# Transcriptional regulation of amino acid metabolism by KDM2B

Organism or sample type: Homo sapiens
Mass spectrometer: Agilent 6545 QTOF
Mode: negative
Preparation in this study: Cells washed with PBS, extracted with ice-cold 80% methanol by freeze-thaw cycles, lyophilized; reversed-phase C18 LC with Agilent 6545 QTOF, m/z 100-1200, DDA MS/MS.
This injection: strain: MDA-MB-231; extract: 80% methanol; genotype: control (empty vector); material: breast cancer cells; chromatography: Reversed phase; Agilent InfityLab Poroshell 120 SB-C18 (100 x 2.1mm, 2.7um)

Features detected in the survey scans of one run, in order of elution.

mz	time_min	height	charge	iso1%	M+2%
599.352	7.08	1.4e5	1	36	6
145.050	7.09	1.2e5	-	-	-
257.103	7.09	6.9e4	-	-	-
131.034	7.09	6.8e4	-	-	-
419.161	7.09	5.6e4	1	17	-
168.835	7.09	4.1e4	-	-	-
130.991	7.12	6.8e4	-	-	-
764.841	7.13	2.3e5	2	76	-
93.006	7.13	5.3e4	-	-	-
279.148	7.15	1.9e5	1	15	31
248.024	7.15	8.0e4	-	-	-
295.112	7.15	6.4e4	1	14	-
311.159	7.15	4.6e4	-	-	-
343.097	7.16	1.2e5	1	15	-
455.252	7.16	1.9e5	1	26	4
234.025	7.17	8.1e4	-	-	-
719.344	7.18	6.9e4	2	62	-
599.352	7.20	6.3e4	1	31	9
144.991	7.21	8.8e4	-	-	-
364.152	7.21	5.4e4	-	-	-
120.044	7.21	3.9e4	-	-	-
158.011	7.22	4.8e4	-	-	-
585.220	7.23	1.6e5	1	34	6
231.050	7.24	5.4e4	-	-	-
252.088	7.25	2.8e5	1	13	-
130.050	7.26	5.8e4	-	-	-
321.109	7.27	4.8e4	1	22	-
239.075	7.27	4.3e4	-	-	-
339.102	7.28	5.9e4	1	17	-
243.087	7.28	4.4e4	-	-	-
244.085	7.30	4.2e4	-	-	-
277.156	7.31	8.1e4	1	19	-
158.081	7.33	1.5e5	-	-	-
135.044	7.33	5.6e4	-	-	-
716.312	7.33	4.9e4	1	37	-
300.193	7.33	4.1e4	-	-	-
271.118	7.33	4.0e4	-	-	-
344.183	7.33	5.0e4	-	-	-
323.070	7.34	1.0e5	1	18	-
239.059	7.35	1.9e5	1	8	-
317.124	7.35	1.0e5	1	17	-
804.356	7.35	4.2e4	2	89	-
176.935	7.37	9.5e4	-	-	-
605.262	7.38	5.6e4	1	24	-
316.187	7.41	1.2e5	-	-	-
287.114	7.44	7.4e4	-	-	-
239.092	7.45	4.8e4	1	15	-
581.737	7.48	1.4e5	2	59	-
248.024	7.48	8.1e4	-	-	-
717.873	7.48	6.1e4	2	81	-
546.220	7.49	8.1e4	2	50	-
358.198	7.49	7.6e4	-	-	-
158.977	7.51	9.8e4	-	-	-
421.138	7.51	5.3e4	1	20	-
375.166	7.52	8.8e4	1	19	-
172.097	7.52	7.4e4	-	-	-
277.156	7.54	3.5e5	1	14	1
435.225	7.54	8.0e4	1	25	-
248.042	7.55	7.5e4	-	-	-
254.022	7.56	1.4e5	-	-	-
192.928	7.56	3.9e4	-	-	-
202.038	7.57	7.9e4	-	-	-
170.986	7.57	3.9e4	-	-	-
187.060	7.59	5.7e4	-	-	-
189.018	7.59	5.7e4	-	-	-
273.098	7.61	1.8e5	1	15	-
334.177	7.61	9.6e4	1	18	-
161.045	7.61	7.3e4	-	-	-
163.041	7.63	4.8e4	-	-	-
780.851	7.64	1.3e5	2	77	-
289.012	7.65	4.2e4	-	-	-
206.032	7.65	4.0e4	-	-	-
481.213	7.68	2.2e5	1	20	-
588.290	7.68	1.2e5	1	29	28
351.102	7.68	1.0e5	1	14	-
275.058	7.69	7.5e4	-	-	-
143.070	7.69	4.4e4	-	-	-
159.065	7.71	1.8e5	1	8	-
192.066	7.71	9.1e4	-	-	-
231.087	7.71	8.0e4	-	-	-
127.075	7.71	5.9e4	-	-	-
171.065	7.71	4.9e4	-	-	-
131.070	7.72	1.2e5	-	-	-
586.252	7.72	8.2e4	2	63	-
188.997	7.72	4.9e4	-	-	-
334.997	7.72	3.8e4	-	-	-
285.001	7.73	6.7e4	-	-	-
203.034	7.75	1.1e5	-	-	-
316.167	7.75	4.0e4	-	-	-
373.209	7.76	2.2e5	1	20	-
364.188	7.76	7.4e4	1	16	-
202.108	7.79	3.0e5	-	-	-
522.239	7.79	2.8e5	1	27	4
355.073	7.79	1.9e5	1	20	-
667.190	7.79	1.7e5	1	33	-
874.884	7.79	1.5e5	2	87	-
950.540	7.79	9.1e4	2	98	-
379.097	7.79	7.9e4	1	26	-
433.017	7.79	6.3e4	1	25	17
973.542	7.79	6.0e4	2	103	-
401.079	7.79	6.0e4	1	20	-
598.358	7.79	4.7e4	1	24	-
417.044	7.79	4.7e4	1	19	-
391.051	7.79	4.6e4	1	27	-
431.070	7.79	4.4e4	-	-	-
396.087	7.79	4.0e4	-	-	-
172.097	7.80	1.4e5	-	-	-
207.012	7.80	1.3e5	-	-	-
231.050	7.80	6.7e4	-	-	-
189.018	7.80	5.6e4	-	-	-
558.234	7.80	5.2e4	-	-	-
277.050	7.81	8.0e4	-	-	-
739.351	7.82	6.2e4	1	43	-
451.257	7.83	1.0e5	1	29	-
473.238	7.83	7.0e4	1	21	-
273.098	7.84	1.8e5	-	-	-
371.230	7.85	6.7e4	1	19	-
275.104	7.86	3.1e5	-	-	-
279.066	7.87	8.1e4	-	-	-
329.160	7.87	5.4e4	-	-	-
328.225	7.87	5.1e4	-	-	-
323.071	7.88	3.8e4	-	-	-
962.911	7.90	9.8e4	2	100	-
313.133	7.91	2.0e5	1	18	29
159.007	7.91	9.4e4	-	-	-
345.143	7.91	6.4e4	-	-	-
801.378	7.94	4.2e4	2	96	-
886.775	7.96	4.6e4	3	89	-
162.981	7.96	4.4e4	-	-	-
170.986	7.96	4.0e4	-	-	-
229.108	7.96	9.5e4	-	-	-
209.003	7.97	9.8e4	-	-	-
911.487	7.97	5.7e4	1	53	15
182.988	7.99	7.2e4	-	-	-
143.070	8.00	5.3e4	-	-	-
186.112	8.02	1.9e5	-	-	-
295.076	8.02	8.2e4	1	15	-
163.041	8.02	4.2e4	-	-	-
333.119	8.02	7.2e4	1	13	-
230.103	8.02	5.6e4	-	-	-
130.991	8.04	8.2e4	-	-	-
210.999	8.04	7.3e4	-	-	-
428.142	8.04	5.9e4	1	20	39
513.283	8.04	4.2e4	1	22	-
168.835	8.04	4.1e4	-	-	-
380.165	8.05	8.2e4	1	23	-
231.087	8.05	5.6e4	-	-	-
207.029	8.05	4.9e4	-	-	-
686.282	8.06	3.6e5	1	32	9
846.374	8.07	1.8e5	2	87	-
366.149	8.07	1.1e5	1	22	5
203.020	8.07	9.4e4	-	-	-
301.129	8.08	4.1e4	-	-	-
170.832	8.10	6.5e4	-	-	-
179.034	8.13	5.9e4	1	10	-
236.093	8.14	2.3e5	-	-	-
206.082	8.14	8.2e4	-	-	-
597.332	8.14	7.3e4	2	55	-
525.166	8.14	4.2e4	1	23	-
247.118	8.18	1.5e5	-	-	-
479.197	8.18	6.6e4	1	32	-
473.226	8.19	2.4e5	1	24	3
340.225	8.19	1.2e5	1	15	-
138.019	8.21	3.7e5	1	7	-
527.215	8.21	2.7e5	1	28	5
203.034	8.21	1.1e5	-	-	-
130.991	8.21	8.4e4	-	-	-
805.835	8.21	4.9e4	2	112	-
449.241	8.22	2.5e5	1	24	4
403.556	8.22	6.2e4	-	-	-
293.007	8.24	3.9e4	-	-	-
230.103	8.25	5.5e4	-	-	-
199.097	8.26	1.3e5	-	-	-
346.181	8.26	8.1e4	-	-	-
521.210	8.26	5.6e4	1	27	-
335.162	8.26	4.0e4	1	22	-
189.018	8.27	5.1e4	-	-	-
311.140	8.30	2.4e5	1	23	-
223.019	8.30	1.2e5	-	-	-
164.034	8.30	8.1e4	-	-	-
362.209	8.30	9.6e4	1	23	-
323.070	8.30	8.1e4	-	-	-
316.167	8.31	4.1e4	-	-	-
569.281	8.33	1.0e5	2	58	-
131.012	8.33	8.3e4	-	-	-
236.999	8.33	4.1e4	-	-	-
144.044	8.35	1.0e5	-	-	-
223.024	8.36	2.5e5	1	12	-
165.018	8.36	1.2e5	-	-	-
203.020	8.36	1.2e5	-	-	-
264.037	8.37	5.3e4	-	-	-
174.023	8.39	1.0e5	-	-	-
188.997	8.39	5.2e4	-	-	-
371.059	8.43	9.9e4	1	18	-
400.119	8.43	3.9e4	-	-	-
257.103	8.44	1.3e5	-	-	-
273.135	8.44	8.8e4	-	-	-
342.239	8.44	5.6e4	1	20	-
780.888	8.45	5.1e4	2	77	-
238.085	8.46	3.8e4	-	-	-
